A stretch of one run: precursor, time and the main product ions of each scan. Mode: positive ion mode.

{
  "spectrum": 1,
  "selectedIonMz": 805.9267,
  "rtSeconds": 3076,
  "moz": [686.363, 415.272, 414.269, 413.266, 307.263, 302.144, 301.141, 299.061, 255.232, 233.174, 227.200, 225.043, 184.073, 175.133],
  "i": [78, 131, 597, 999, 161, 121, 326, 122, 100, 139, 345, 72, 263, 252]
}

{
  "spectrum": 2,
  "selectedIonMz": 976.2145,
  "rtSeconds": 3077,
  "moz": [531.381, 530.377, 481.209, 475.316, 474.313, 419.254, 418.251, 307.263, 299.062, 227.200, 225.043, 184.073, 149.024, 135.081],
  "i": [97, 235, 81, 303, 999, 55, 201, 84, 109, 70, 79, 170, 102, 175]
}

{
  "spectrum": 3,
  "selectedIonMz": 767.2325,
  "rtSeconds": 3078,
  "moz": [669.311, 667.316, 651.300, 307.263, 299.061, 284.266, 283.263, 233.175, 227.201, 199.169, 185.080, 184.073, 175.133, 167.034],
  "i": [381, 67, 135, 166, 64, 94, 430, 252, 149, 78, 144, 999, 475, 76]
}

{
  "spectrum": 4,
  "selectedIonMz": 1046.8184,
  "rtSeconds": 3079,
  "moz": [551.376, 548.352, 534.369, 533.367, 532.368, 521.366, 515.356, 514.357, 503.356, 502.357, 308.143, 294.127, 254.096, 240.080],
  "i": [154, 207, 281, 999, 475, 260, 325, 198, 440, 202, 160, 152, 210, 219]
}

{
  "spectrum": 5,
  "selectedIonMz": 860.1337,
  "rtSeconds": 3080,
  "moz": [857.632, 310.282, 309.279, 307.263, 299.062, 233.175, 227.201, 225.043, 184.073, 175.133, 167.056, 157.122, 149.023, 133.086],
  "i": [502, 65, 811, 123, 171, 67, 999, 89, 134, 205, 76, 108, 177, 130]
}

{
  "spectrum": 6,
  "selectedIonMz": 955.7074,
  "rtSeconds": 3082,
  "moz": [475.317, 474.313, 359.028, 355.070, 307.263, 299.061, 285.010, 227.200, 225.043, 184.073, 175.133, 149.023, 135.081, 133.086],
  "i": [330, 999, 385, 298, 297, 657, 285, 437, 427, 819, 437, 441, 456, 475]
}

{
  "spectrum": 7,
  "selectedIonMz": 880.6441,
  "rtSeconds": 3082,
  "moz": [311.287, 310.282, 309.279, 284.266, 283.263, 256.235, 255.232, 228.204, 227.201, 184.073, 133.086],
  "i": [36, 197, 527, 84, 368, 35, 212, 221, 999, 61, 32]
}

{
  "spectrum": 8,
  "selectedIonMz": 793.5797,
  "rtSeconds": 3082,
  "moz": [793.581, 536.540, 309.278, 307.263, 233.175, 227.201, 184.073, 175.133, 157.122, 149.023, 133.086, 117.091, 115.076, 113.060],
  "i": [99, 77, 186, 149, 135, 221, 999, 379, 188, 280, 168, 677, 600, 215]
}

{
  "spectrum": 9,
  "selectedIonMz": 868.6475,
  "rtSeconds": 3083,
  "moz": [475.317, 474.313, 307.263, 299.062, 283.263, 255.232, 233.175, 227.201, 225.043, 184.073, 175.133, 157.122, 149.023, 133.086],
  "i": [219, 608, 420, 328, 293, 756, 417, 646, 224, 963, 999, 470, 820, 482]
}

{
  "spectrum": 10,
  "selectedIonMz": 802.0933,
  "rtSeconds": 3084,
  "moz": [414.270, 413.266, 301.141, 299.062, 189.016, 184.073, 175.133, 167.034, 150.112, 150.027, 149.024, 117.091, 115.076, 113.060],
  "i": [104, 895, 297, 75, 56, 62, 73, 124, 42, 269, 999, 122, 117, 46]
}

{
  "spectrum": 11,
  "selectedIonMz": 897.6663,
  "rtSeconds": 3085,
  "moz": [474.313, 311.294, 299.062, 284.266, 283.263, 256.235, 255.232, 228.204, 227.201, 199.169, 184.073, 175.133, 157.122, 133.086],
  "i": [52, 91, 77, 229, 999, 104, 489, 177, 988, 98, 126, 90, 52, 68]
}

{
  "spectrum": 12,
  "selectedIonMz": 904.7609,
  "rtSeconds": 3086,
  "moz": [309.279, 227.200, 167.034, 150.027, 149.023, 71.086],
  "i": [44, 70, 136, 83, 999, 138]
}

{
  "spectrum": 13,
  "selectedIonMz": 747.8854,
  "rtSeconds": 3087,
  "moz": [552.254, 551.254, 550.254, 549.250, 233.175, 227.201, 195.084, 186.078, 185.077, 184.074, 175.133],
  "i": [31, 73, 70, 31, 30, 57, 74, 56, 176, 999, 62]
}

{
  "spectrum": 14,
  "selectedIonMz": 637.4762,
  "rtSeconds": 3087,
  "moz": [621.418, 563.378, 505.334, 447.293, 389.251, 238.253, 233.175, 227.201, 223.064, 184.074, 175.133, 157.123, 149.024, 133.086],
  "i": [114, 127, 131, 147, 101, 117, 344, 96, 110, 999, 691, 297, 203, 105]
}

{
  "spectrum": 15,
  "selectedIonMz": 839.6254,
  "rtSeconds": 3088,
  "moz": [285.270, 284.266, 283.263, 257.238, 256.235, 255.232, 229.207, 228.204, 227.201, 184.073, 175.133, 149.023, 133.086, 117.091],
  "i": [221, 659, 765, 180, 587, 811, 141, 549, 999, 362, 218, 115, 105, 302]
}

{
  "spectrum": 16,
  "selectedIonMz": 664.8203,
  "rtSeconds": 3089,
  "moz": [524.477, 523.472, 495.266, 359.028, 292.300, 279.288, 278.284, 264.269, 233.175, 227.200, 184.073, 175.133, 157.122, 149.023],
  "i": [346, 663, 261, 555, 200, 317, 934, 330, 422, 296, 591, 999, 418, 198]
}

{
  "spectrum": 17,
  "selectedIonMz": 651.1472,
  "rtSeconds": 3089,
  "moz": [284.266, 283.263, 256.235, 255.232, 243.088, 233.175, 228.204, 227.200, 199.169, 184.073, 177.112, 175.133, 157.122, 149.023],
  "i": [219, 607, 253, 697, 504, 444, 243, 784, 455, 660, 198, 999, 427, 209]
}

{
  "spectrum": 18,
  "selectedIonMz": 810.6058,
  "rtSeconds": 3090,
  "moz": [551.562, 550.555, 307.263, 233.175, 227.200, 184.073, 175.133, 157.122, 149.023, 133.086, 127.112, 117.091, 115.076, 113.060],
  "i": [115, 235, 122, 178, 109, 999, 396, 212, 357, 160, 86, 624, 524, 178]
}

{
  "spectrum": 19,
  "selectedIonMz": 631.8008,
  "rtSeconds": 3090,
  "moz": [475.316, 474.313, 283.263, 256.235, 255.232, 233.175, 228.204, 227.201, 199.169, 184.073, 175.133, 157.122, 149.023, 133.086],
  "i": [239, 369, 687, 146, 800, 352, 338, 999, 535, 369, 850, 338, 455, 216]
}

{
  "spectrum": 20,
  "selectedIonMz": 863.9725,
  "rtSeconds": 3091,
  "moz": [311.285, 310.282, 309.279, 229.207, 228.204, 227.201, 184.073],
  "i": [79, 470, 766, 51, 388, 999, 40]
}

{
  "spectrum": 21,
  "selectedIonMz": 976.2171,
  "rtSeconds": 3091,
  "moz": [608.420, 531.380, 530.376, 475.317, 474.313, 419.255, 418.250, 307.263, 299.062, 255.232, 227.200, 184.073, 149.023, 135.081],
  "i": [123, 112, 229, 364, 999, 65, 231, 91, 72, 90, 60, 256, 60, 111]
}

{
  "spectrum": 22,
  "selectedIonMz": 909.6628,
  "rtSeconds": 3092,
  "moz": [414.269, 413.266, 359.028, 309.279, 307.263, 301.141, 299.061, 283.263, 255.232, 228.204, 227.201, 184.073, 149.023, 133.086],
  "i": [261, 976, 142, 388, 146, 273, 271, 452, 180, 166, 999, 396, 190, 141]
}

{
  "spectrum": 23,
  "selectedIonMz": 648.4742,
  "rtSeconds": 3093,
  "moz": [283.263, 278.284, 255.232, 227.200, 199.169, 184.073, 175.133, 157.122, 133.086, 117.091, 115.076, 99.081, 97.065, 95.086],
  "i": [268, 127, 492, 558, 241, 217, 279, 188, 344, 999, 719, 369, 196, 173]
}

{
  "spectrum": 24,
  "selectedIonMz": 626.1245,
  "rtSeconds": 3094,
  "moz": [548.353, 533.367, 532.368, 503.355, 495.264, 439.202, 299.062, 278.284, 233.175, 227.200, 184.073, 175.133, 157.122, 149.023],
  "i": [114, 225, 102, 102, 102, 97, 124, 100, 136, 999, 230, 329, 149, 206]
}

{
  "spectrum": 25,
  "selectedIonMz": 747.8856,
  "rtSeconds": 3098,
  "moz": [552.254, 551.254, 550.254, 478.329, 309.278, 233.175, 227.200, 195.084, 195.003, 186.078, 185.077, 184.073, 175.133, 157.122],
  "i": [39, 86, 73, 36, 58, 52, 50, 82, 48, 39, 135, 999, 105, 44]
}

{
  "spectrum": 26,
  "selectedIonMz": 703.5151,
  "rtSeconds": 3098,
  "moz": [361.026, 360.028, 359.028, 357.068, 356.070, 355.070, 300.062, 299.061, 290.284, 286.010, 285.009, 227.200, 184.073, 175.133],
  "i": [59, 55, 74, 73, 67, 90, 60, 107, 59, 55, 100, 66, 999, 115]
}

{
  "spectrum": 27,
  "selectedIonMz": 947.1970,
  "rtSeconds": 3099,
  "moz": [478.329, 464.315, 409.023, 359.028, 309.279, 307.263, 299.062, 237.010, 227.200, 225.043, 184.073, 175.133, 149.023, 133.086],
  "i": [193, 189, 358, 225, 304, 319, 439, 304, 387, 323, 999, 371, 463, 363]
}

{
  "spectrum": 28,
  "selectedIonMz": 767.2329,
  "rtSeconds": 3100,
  "moz": [551.503, 478.330, 464.312, 340.358, 307.263, 290.284, 278.284, 233.175, 227.201, 199.169, 185.079, 184.073, 175.133, 167.034],
  "i": [30, 31, 32, 33, 63, 55, 59, 103, 104, 31, 74, 999, 209, 40]
}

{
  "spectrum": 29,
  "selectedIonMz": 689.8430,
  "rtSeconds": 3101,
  "moz": [547.472, 304.300, 292.299, 291.288, 290.284, 279.288, 278.284, 255.232, 233.175, 227.201, 184.073, 175.133, 157.122, 149.023],
  "i": [91, 84, 83, 169, 999, 91, 580, 148, 167, 235, 181, 369, 145, 83]
}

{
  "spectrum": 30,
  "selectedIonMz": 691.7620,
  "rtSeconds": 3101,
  "moz": [559.525, 558.525, 549.485, 523.472, 413.267, 307.263, 292.299, 291.287, 290.284, 279.288, 278.284, 255.232, 233.175, 227.201],
  "i": [76, 106, 67, 161, 67, 96, 264, 259, 999, 149, 767, 211, 216, 336]
}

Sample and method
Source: Theonella swinhoei
Mass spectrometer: Q Exactive
Study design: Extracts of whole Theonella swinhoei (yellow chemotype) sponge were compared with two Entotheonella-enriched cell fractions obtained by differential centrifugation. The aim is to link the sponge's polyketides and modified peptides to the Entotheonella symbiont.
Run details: strain: yellow chemotype
Data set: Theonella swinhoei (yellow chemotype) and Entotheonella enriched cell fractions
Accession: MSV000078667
